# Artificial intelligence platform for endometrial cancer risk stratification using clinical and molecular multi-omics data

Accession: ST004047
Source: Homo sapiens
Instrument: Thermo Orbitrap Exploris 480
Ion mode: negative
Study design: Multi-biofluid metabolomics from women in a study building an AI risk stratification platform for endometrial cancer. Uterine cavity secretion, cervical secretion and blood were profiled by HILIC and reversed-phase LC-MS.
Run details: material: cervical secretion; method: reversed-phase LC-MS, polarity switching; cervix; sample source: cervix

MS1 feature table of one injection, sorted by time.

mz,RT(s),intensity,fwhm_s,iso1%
177.092,427,1.8e6,3,15
132.923,427,1.2e6,24,-
263.165,427,1.0e6,3,-
193.160,428,2.9e6,4,15
225.111,428,2.5e6,3,10
249.186,428,2.1e6,4,17
353.233,428,5.3e5,6,25
397.160,428,4.7e5,3,-
375.179,429,2.6e6,4,20
378.153,429,2.5e6,3,20
192.115,429,9.6e5,4,-
101.061,429,8.6e5,39,-
361.163,429,4.7e5,4,-
315.158,429,4.2e5,4,-
351.134,429,3.6e5,4,-
220.147,429,2.3e6,4,-
221.103,429,1.4e6,4,-
254.623,430,1.1e6,10,36
585.285,430,1.0e6,4,42
187.134,430,9.1e5,4,-
399.221,430,8.2e5,7,-
659.322,430,8.0e5,4,50
719.343,430,6.2e5,3,40
185.118,430,4.8e5,5,-
353.128,430,3.3e5,5,-
235.134,431,1.9e6,3,-
442.274,431,3.5e5,6,-
371.172,431,2.3e6,4,18
407.280,431,1.2e6,4,31
322.148,432,4.1e5,4,-
126.905,432,3.7e5,6,-
427.227,432,3.5e5,7,-
242.176,433,1.1e6,5,-
227.165,433,9.3e5,5,-
469.364,433,8.4e5,4,30
292.228,433,8.9e5,4,18
310.239,433,7.6e5,6,21
191.108,434,9.2e5,5,15
352.216,434,5.3e5,3,-
237.113,434,4.8e5,4,-
101.934,435,1.6e6,24,-
401.302,435,9.5e5,4,24
510.228,435,8.3e5,4,32
450.359,435,6.3e5,4,27
293.161,435,4.0e5,5,-
331.249,435,3.3e5,3,-
489.213,435,3.4e6,4,27
115.076,435,2.4e6,32,-
74.025,435,1.2e6,31,-
429.192,435,8.5e5,4,27
272.111,435,3.6e5,4,-
475.198,435,3.6e5,3,-
257.176,436,1.5e6,4,15
213.149,437,6.1e5,6,-
413.197,437,2.0e6,4,29
367.212,437,1.8e6,4,24
530.310,437,1.4e6,5,31
220.147,437,1.3e6,4,-
533.284,437,4.9e5,4,32
343.212,437,4.8e5,4,-
231.175,438,8.7e5,4,-
395.190,438,7.0e5,7,32
247.170,438,6.5e5,4,20
255.196,438,5.9e5,5,19
393.222,438,3.9e5,7,32
567.317,438,3.8e5,5,37
225.186,438,3.6e5,3,-
449.215,438,3.5e5,3,-
390.240,439,1.9e6,3,20
471.134,439,1.8e6,4,24
179.108,439,1.6e6,3,12
313.238,439,9.7e5,6,-
235.170,439,2.0e6,3,17
342.228,440,2.4e6,5,21
223.134,440,1.4e6,4,-
275.165,440,1.2e6,4,18
289.106,440,1.0e6,3,11
222.077,440,4.5e5,4,-
302.079,441,2.9e6,5,38
391.285,441,2.0e6,4,24
605.166,441,1.0e6,5,43
305.223,441,2.8e6,3,19
391.191,441,2.2e6,4,28
101.934,441,1.7e6,7,-
193.123,441,1.2e6,3,15
116.921,441,8.9e5,39,-
101.061,441,8.0e5,4,-
377.268,441,3.4e5,5,31
314.270,442,1.0e6,4,-
98.939,442,7.8e5,29,-
263.628,442,6.6e5,21,48
360.275,442,4.7e5,3,-
350.247,442,3.9e5,3,-
215.165,442,3.5e5,3,-
249.149,443,3.3e6,3,17
233.103,443,1.4e6,3,-
325.148,443,6.5e5,13,23
287.223,443,3.6e5,5,-
585.286,443,1.1e6,4,38
243.196,443,6.4e5,4,-
285.126,444,1.1e6,5,16
481.280,445,2.8e6,4,28
300.254,445,9.0e5,3,16
399.221,445,8.0e5,9,26
248.165,445,3.5e5,3,-
677.223,445,2.0e6,3,41
265.157,445,7.8e5,5,-
283.101,445,5.8e5,5,-
266.103,446,5.5e5,3,19
335.223,446,4.1e5,10,24
498.289,448,1.4e6,5,29
449.310,448,1.1e6,5,16
103.040,448,9.3e5,11,-
360.275,448,7.7e5,3,-
275.165,448,6.1e5,4,-
249.186,448,5.4e5,7,-
377.266,448,4.7e5,3,-
314.270,449,3.3e6,4,22
307.191,449,1.8e6,4,21
74.025,449,1.2e6,6,-
116.921,449,9.8e5,13,-
350.246,449,5.5e5,3,-
126.905,449,4.7e5,4,-
327.164,449,4.5e5,15,18
127.001,449,1.6e6,60,-
253.111,449,3.3e5,3,-
251.114,450,3.4e6,4,-
312.254,450,2.6e6,4,21
239.067,450,1.1e6,5,-
339.165,450,1.0e6,5,22
329.138,450,7.2e5,3,-
234.103,450,6.2e5,3,17
353.182,450,4.9e5,4,-
358.260,450,4.8e5,4,-
257.176,450,4.7e5,4,-
207.051,450,3.7e5,3,-
398.937,450,3.6e5,3,-
311.223,450,1.8e6,5,19
241.181,450,5.4e5,6,-
301.121,450,4.6e5,5,-
101.934,452,1.9e6,7,-
292.228,452,1.4e6,5,20
279.010,452,1.0e6,4,-
225.111,452,9.5e5,3,-
242.101,452,8.9e5,3,-
281.007,452,7.0e5,3,-
126.012,452,4.8e5,3,-
321.129,452,4.2e5,3,-
337.237,452,4.1e5,9,-
321.147,452,3.6e5,14,-
215.082,452,3.3e5,3,-
96.960,453,2.2e6,10,-
251.126,453,7.2e5,3,-
352.249,453,3.5e5,4,-
323.223,453,2.9e6,3,19
310.239,453,1.5e6,5,19
354.265,453,9.0e5,7,22
271.191,453,8.0e5,4,20
305.212,453,5.9e5,3,-
370.260,454,5.1e5,9,-
479.264,454,3.9e5,4,-
265.181,454,9.0e5,4,-
439.140,454,6.2e5,3,27
447.135,454,4.1e5,5,-
297.047,455,3.3e6,3,-
74.991,455,9.9e5,3,-
305.223,455,8.8e5,3,19
93.001,455,7.9e5,3,-
298.047,455,6.5e5,3,-
300.254,455,5.6e5,3,-
599.332,455,5.3e5,3,-
207.139,455,3.4e5,3,-
239.060,455,3.3e5,3,-
381.166,456,3.0e6,4,24
345.168,456,2.0e6,4,22
233.191,456,1.7e6,3,19
367.212,456,1.6e6,3,-
367.149,456,1.2e6,3,-
335.139,456,1.1e6,4,-
577.351,456,9.3e5,3,42
384.140,456,9.0e5,3,-
231.175,456,8.9e5,4,-
350.210,456,5.7e5,4,-
357.121,456,4.6e5,4,-
315.137,456,4.0e5,3,-
463.169,456,3.4e5,3,-
91.022,456,3.0e6,3,-
101.934,456,2.1e6,7,-
279.197,456,1.4e6,4,-
221.155,456,1.3e6,5,17
337.133,456,1.1e6,4,22
701.333,456,8.0e5,3,-
185.911,456,3.7e5,81,-
229.181,456,3.5e5,5,-
314.270,457,1.3e6,5,-
101.061,457,9.1e5,19,-
511.249,458,1.6e6,4,39
239.165,458,8.4e5,4,-
215.165,458,7.5e5,3,-
275.165,459,3.0e6,5,16
